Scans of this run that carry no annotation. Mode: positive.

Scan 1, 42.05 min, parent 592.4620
104.1057 100
592.4605 41
184.0706 19

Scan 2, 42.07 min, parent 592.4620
575.4514 100
574.2844 94
584.0671 58
532.4679 34
533.3737 26
529.2938 16
184.1266 16
549.4295 15
534.3099 15
548.4735 15
576.3300 14
555.4014 13
507.4012 12
537.2615 11
506.2951 10
535.3123 10
442.7103 10
420.4146 9
584.8550 9
462.2749 8
515.4113 7
444.9432 7
547.4622 6
528.1693 6
562.4064 6
275.2211 6
530.4260 6
493.7794 6

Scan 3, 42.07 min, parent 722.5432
722.5430 100
184.0706 18
185.0741 3
504.1657 1
133.0838 1
186.0751 1

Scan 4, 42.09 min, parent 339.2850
339.2847 100
95.0843 18
109.0997 14
97.0999 14
135.1149 12
121.0995 12
123.1152 8
149.1303 7
111.1153 7
265.2485 6
247.2380 4
107.0840 4
163.1458 4
93.0686 4
322.3149 3
139.1098 3
125.0944 3
97.0635 3
304.3033 3
137.1306 3
153.1252 2
111.0789 2
177.1621 2
165.1612 2
151.1455 2
125.1301 1
167.1400 1
181.1563 1

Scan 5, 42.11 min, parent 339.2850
321.2853 100
267.1722 77
265.1887 74
322.3664 74
247.2264 47
304.2502 25
95.1121 18
137.1461 18
283.0754 17
149.1761 14
121.0951 14
279.3360 13
83.0477 12
135.0423 12
97.1050 11
111.0058 9
177.1917 9
153.0436 9
123.1514 9
297.0932 8
303.3091 8
163.1644 7
293.1948 7
281.1648 7
220.2020 7
109.1219 7
249.2030 7
171.1696 6

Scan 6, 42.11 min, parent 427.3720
111.0425 100
101.0583 68
129.0528 46
165.0883 16
203.1036 9
147.0617 5
109.0997 4

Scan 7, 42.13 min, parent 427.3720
269.1664 100
287.1956 24
129.0672 13
409.3387 11
410.3264 4

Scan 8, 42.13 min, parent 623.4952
623.4933 100
184.0704 94
511.1834 40
337.2686 31
272.2050 20
95.0842 20
510.1809 19
339.2845 18
336.1752 16
273.2090 15
271.2007 14
435.1517 14
434.1490 12
133.0993 12
280.1134 12
185.0740 11
337.1783 11
91.0527 11
105.0684 10
121.0994 10
203.1767 9
567.2388 9
135.1154 9
147.1144 9
119.0837 9
161.1297 8
93.0684 8
109.0990 8

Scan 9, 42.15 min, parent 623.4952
567.3384 100
337.2174 75
339.3787 41
566.3080 40
511.2505 26
563.4484 14
606.4320 12
510.2194 12
605.3989 11
559.8445 10
184.1012 10
565.4741 10
269.2927 8
435.2531 8
434.3319 7
271.2338 7
491.4237 6
171.1767 6
336.1647 6
361.3091 6
453.2008 6
280.2757 5
509.4324 5
185.0553 5
581.2149 5
335.2884 5
549.5858 5
243.1002 4

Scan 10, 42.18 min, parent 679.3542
662.5225 100
661.4658 42
660.7927 16
593.9851 16
621.2184 15
467.3185 13
444.3295 13
643.4637 12
602.7363 10
491.4261 9
183.9472 9
633.8376 9
517.8377 8
648.7771 7
619.1694 7
670.0402 6
210.0372 5
537.4520 5
499.3912 5
581.4480 5
408.1877 5
652.5126 5
592.7014 5
185.9793 4
657.1485 4
483.8885 4

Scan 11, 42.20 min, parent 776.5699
183.9745 100
758.6455 42
591.6007 5

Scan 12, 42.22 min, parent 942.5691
857.4045 100
924.5717 92
855.5479 66
925.7101 44
661.0194 36
880.7391 36
883.5981 35
866.4852 35
822.7941 33
695.5962 28
611.0227 27
881.5144 26
923.4733 26
911.1929 25
853.2500 24
799.7296 24
780.1172 24
782.2792 20
884.6298 20
858.0111 19
844.6184 19
585.3260 18
934.0941 18
796.5356 18
831.6555 17
258.8989 17
707.3256 17
723.4679 17

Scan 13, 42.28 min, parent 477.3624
460.3513 100
459.2236 59
433.0464 21
419.2433 21
417.1980 16
435.2138 10
420.1481 9
468.5348 8
450.1424 8
259.2214 7

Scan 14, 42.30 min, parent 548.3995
376.3880 100
394.3982 50
548.3978 26
530.3885 25
474.3631 13
155.0081 7

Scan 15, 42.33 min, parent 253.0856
168.9815 100
108.9250 50
195.0329 45
229.9202 43
116.9664 35
192.9995 17
132.9612 16
211.0277 15
150.9538 15
239.9159 11
126.9355 10
235.2012 7
95.0844 7
109.0996 6
123.1152 6
98.9828 6
196.1662 5
235.1625 5
197.1147 5
97.0996 4
235.1270 4

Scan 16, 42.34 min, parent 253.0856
195.0148 100
235.1540 70
211.0543 67
192.9813 45
59.0533 29
217.2534 18
197.1841 9
207.1811 8
196.0839 8
169.1523 8
137.1320 6

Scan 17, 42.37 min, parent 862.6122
844.6621 100
775.5669 94
677.6694 41
520.5780 22
777.6211 15
773.4780 14
523.2272 13
654.4144 10
846.9823 9
488.4764 9
764.7164 8
836.1505 8
817.1627 8
695.3751 8
772.2362 8
830.7252 8
618.4655 7
803.6370 7
845.8798 7
818.4926 7
635.5322 7
538.7900 7
679.7185 6
807.7333 6
607.3000 5
843.8025 5
592.5447 5
644.5735 5

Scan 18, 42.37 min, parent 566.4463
104.1056 100
566.4457 31
184.0704 20
124.9980 4

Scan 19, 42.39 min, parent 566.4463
548.3154 100
549.3984 63
506.3998 28
510.3679 24
507.3658 23
372.1030 19
505.3835 17
509.2117 14
508.2231 14
371.1196 14
521.4675 12
307.2111 12
530.1733 12
522.3198 11
336.1902 11
519.4829 11
543.9694 10
455.7957 10
451.1727 8
490.2425 8
523.2607 8
524.3781 8
482.1360 8
550.4567 7
560.6022 7
537.7093 6
301.3025 6
481.1589 5

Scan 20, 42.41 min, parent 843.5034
339.2840 100
407.2492 94
505.2243 93
385.2676 64
120.9643 59
459.2409 55
184.0702 24
194.9997 11
361.2671 8
487.2125 4

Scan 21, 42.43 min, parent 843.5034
505.2798 100
459.2567 30
825.5364 11
407.3653 8

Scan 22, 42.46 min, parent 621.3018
565.2343 100
509.1817 34
433.1487 16
335.1873 15
271.1053 15
241.1190 8
279.0671 6

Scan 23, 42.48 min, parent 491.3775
473.4698 100
433.2110 27
431.4679 27
482.8006 26
474.3904 26
472.7496 24
489.2337 23
432.5215 22
407.0313 19
403.1892 16
406.1476 16
450.1378 15
291.1418 15
445.2985 14
397.2763 12
408.4712 11
297.1685 11
337.1795 10
341.0581 9
415.4079 9
448.4200 9
133.9850 8
381.3805 8
316.1299 8
331.9400 8
305.1188 8
452.9317 7
427.2739 7

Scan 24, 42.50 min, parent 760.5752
183.9782 100
619.5608 65
742.6647 42
505.2010 6
575.5488 5
601.6365 4

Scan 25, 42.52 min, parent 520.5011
264.2645 100
282.2747 19
252.2648 12
464.2736 6

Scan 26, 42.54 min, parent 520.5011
502.4803 100
503.3401 72
264.2333 58
464.3478 16
282.1987 8
461.6545 8
462.3298 5

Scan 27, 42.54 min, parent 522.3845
350.3730 100
368.3832 42
504.3732 21
522.3833 21
448.3481 13
155.0082 5

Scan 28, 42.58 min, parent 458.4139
174.1463 100
458.4138 91
325.3056 53
156.1360 15
440.4037 5

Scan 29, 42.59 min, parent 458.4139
458.4116 100
325.2681 92
174.0623 46
440.3975 9
156.0848 5

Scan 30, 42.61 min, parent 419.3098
275.1302 100
127.0436 33
293.2136 29
149.0420 29
401.3683 10
261.0418 4
402.3425 4

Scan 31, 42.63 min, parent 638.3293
582.2371 100
526.1754 38
581.2341 13
525.1719 12
394.0844 10
393.0799 9
337.0177 5
283.2593 5
311.2881 4
184.0698 4

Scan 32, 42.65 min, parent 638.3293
582.2610 100
621.4899 38
581.2687 11
620.5539 10
629.5214 7
583.0752 4

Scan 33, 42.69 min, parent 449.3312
431.3236 100
393.1652 29
440.1679 17
391.2892 12
432.5077 11
407.3560 10
389.1232 10
109.0432 8
375.3021 6
255.1833 6
413.3247 6
404.9075 5
363.8615 5
250.2998 5
317.0665 4
265.2738 4
284.1569 4

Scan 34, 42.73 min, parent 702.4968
184.0288 100
484.2305 36
364.2973 17
684.5120 11
524.3961 8
685.5987 8
306.1280 8
503.3796 7
219.1549 6
339.3890 5
220.0700 4

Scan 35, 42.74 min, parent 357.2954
316.8535 100
267.9638 31
115.0373 29
326.8484 24
227.9217 12
287.0032 9

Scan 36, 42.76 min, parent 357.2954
245.1195 100
114.9984 41
339.2503 37
227.1052 24
132.9126 19
113.0887 14
269.2476 8
313.0386 8
265.3049 7
86.9727 6
329.2116 6
324.6730 5

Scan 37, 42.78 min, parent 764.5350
623.6427 100
746.5370 87
579.6226 29
183.9968 26
339.2272 11
705.0039 9
666.7307 9
720.9021 8
683.3170 7
747.4218 7
705.8311 7
729.7540 6
457.1915 6
341.2368 6
685.1968 6
641.4991 5
679.3029 5
691.7666 5
328.1455 5
267.0060 5
577.8453 5
592.4702 5
431.2170 5
185.9702 5
577.1633 5
185.0399 5
603.6350 5
667.6311 5

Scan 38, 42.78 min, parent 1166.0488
546.0264 100
646.0178 32
138.0528 20
602.0511 14
110.0584 8
618.0236 7
574.0585 6
674.0516 5
128.0688 4
156.0641 4

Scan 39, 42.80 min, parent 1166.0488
602.0103 100
702.1709 54
546.0957 21
645.8929 7

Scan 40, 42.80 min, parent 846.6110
184.0706 100
264.2648 97
265.2682 87
266.2711 20
253.2677 12
252.2647 10
283.2775 9
282.2749 8
341.2940 5
176.9460 5
438.9915 4
256.2588 4
264.9317 4
534.4917 4
523.6456 4

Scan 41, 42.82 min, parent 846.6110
661.6830 100
828.6836 17
504.6731 17
759.6586 17
787.5779 16
521.5682 13
503.6755 11
507.4768 10
522.6031 9
265.2152 8
656.8060 7
506.7804 7
660.7321 7
761.5231 6
800.5929 6
705.6941 6
722.7832 6
663.7975 6
458.0940 5
266.2882 5
829.9645 5
505.5697 5
184.0508 4
516.2477 4
442.2405 4

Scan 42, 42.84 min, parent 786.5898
183.9988 100
768.6151 34
522.4377 32
769.5480 16
743.3324 10
727.4083 10
601.7617 9
457.2693 8
504.3232 8
473.4091 8
729.6504 7
645.5503 7
598.3907 6
476.2257 5
725.4973 5
475.3602 5
579.9495 5
520.9064 5
520.2991 5
550.3022 5
728.4402 4
448.2476 4
530.4708 4
568.3739 4
663.3376 4

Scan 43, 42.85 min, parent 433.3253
98.9827 100
149.0210 60
210.9469 21
208.9499 13

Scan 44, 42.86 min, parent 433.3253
275.0942 100
289.1196 95
320.9471 87
141.0727 71
127.0633 70
322.8988 54
293.1399 31
307.1301 28
85.1088 22
318.9819 15
99.0970 11
208.9078 7
149.0829 6
415.3585 6
416.3547 6
211.0111 6
321.8820 5

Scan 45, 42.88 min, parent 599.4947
599.4931 100
95.0843 72
109.0996 39
123.1151 34
121.0993 30
135.1148 24
93.0685 23
263.2328 23
107.0839 23
133.0992 22
161.1302 17
97.0997 17
137.1302 16
119.0838 15
147.1145 14
163.1460 13
149.1301 13
175.1453 13
245.2230 10
105.0682 9
91.0530 8
151.1457 5
189.1599 5
111.0786 4
153.1252 4
99.0791 4
111.1150 3
125.0937 3

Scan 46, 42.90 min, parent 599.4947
319.1978 100
263.1298 68
581.4184 64
339.3475 47
311.2183 33
541.2531 29
337.1667 26
582.4582 23
525.3443 20
539.3775 19
161.1035 18
508.8438 16
175.2221 15
553.6135 14
245.1998 13
163.0721 13
538.0142 12
149.0827 12
543.4506 12
353.0615 12
507.4135 11
237.2799 10
584.7836 9
191.1065 9
293.1781 8
335.2433 8
523.4966 8
555.7324 7

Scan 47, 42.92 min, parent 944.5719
885.3923 100
927.0006 69
782.6212 61
917.6165 60
926.1954 59
881.9852 59
588.2300 52
824.9031 45
935.1603 45
542.4650 35
859.5437 34
884.4926 34
843.5829 31
683.6979 30
800.3132 28
918.6278 28
864.7158 27
313.8577 26
914.9320 26
807.4789 24
573.3888 23
723.6097 20
857.7539 20
503.3183 19
614.4439 19
792.4341 18
754.6411 17
798.7284 16

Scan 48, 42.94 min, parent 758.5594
183.9560 100
740.5634 87
617.6147 25
503.1638 18
281.0762 17
699.5077 17
573.4689 14
504.2658 10
429.1730 8
741.4392 7
367.3300 6
341.0496 6
700.7188 4
392.3355 4

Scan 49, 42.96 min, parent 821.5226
765.5674 100
734.4976 86
803.5564 66
339.3489 47
762.5797 44
483.3788 39
733.5890 29
636.6908 26
603.4517 24
385.4468 23
761.6190 23
539.3919 22
812.4739 21
764.7460 20
481.4087 19
785.3794 19
184.1054 17
723.7560 17
482.1746 16
779.6489 16
637.3875 15
460.2577 14
459.4263 13
651.7055 13
229.1066 13
669.2074 12
649.6112 12
547.3875 12

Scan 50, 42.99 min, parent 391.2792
279.0671 100
148.9464 84
113.0197 30
260.9434 27
166.9689 18
71.0661 6
373.3494 5
250.9711 5

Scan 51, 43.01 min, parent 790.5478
605.6576 100
772.7719 41
435.2297 40
463.3078 31
773.6066 23
437.2802 20
731.6403 18
461.2134 15
591.3411 13
184.0926 9
747.7520 8
705.0944 8
487.4126 6
706.3890 5
649.6495 5
676.4604 5
732.8810 5
464.4427 4
439.3747 4
553.0449 4
603.9133 4

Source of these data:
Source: Homo sapiens
Mass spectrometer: LTQ Orbitrap Velos
Treatment: pandemic H1N1 influenza virus (Cal04)
Material: cultured lung cells, lipid extract
Method: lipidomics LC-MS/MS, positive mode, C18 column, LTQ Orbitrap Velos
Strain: Calu-3
Time: 48 h
Extract: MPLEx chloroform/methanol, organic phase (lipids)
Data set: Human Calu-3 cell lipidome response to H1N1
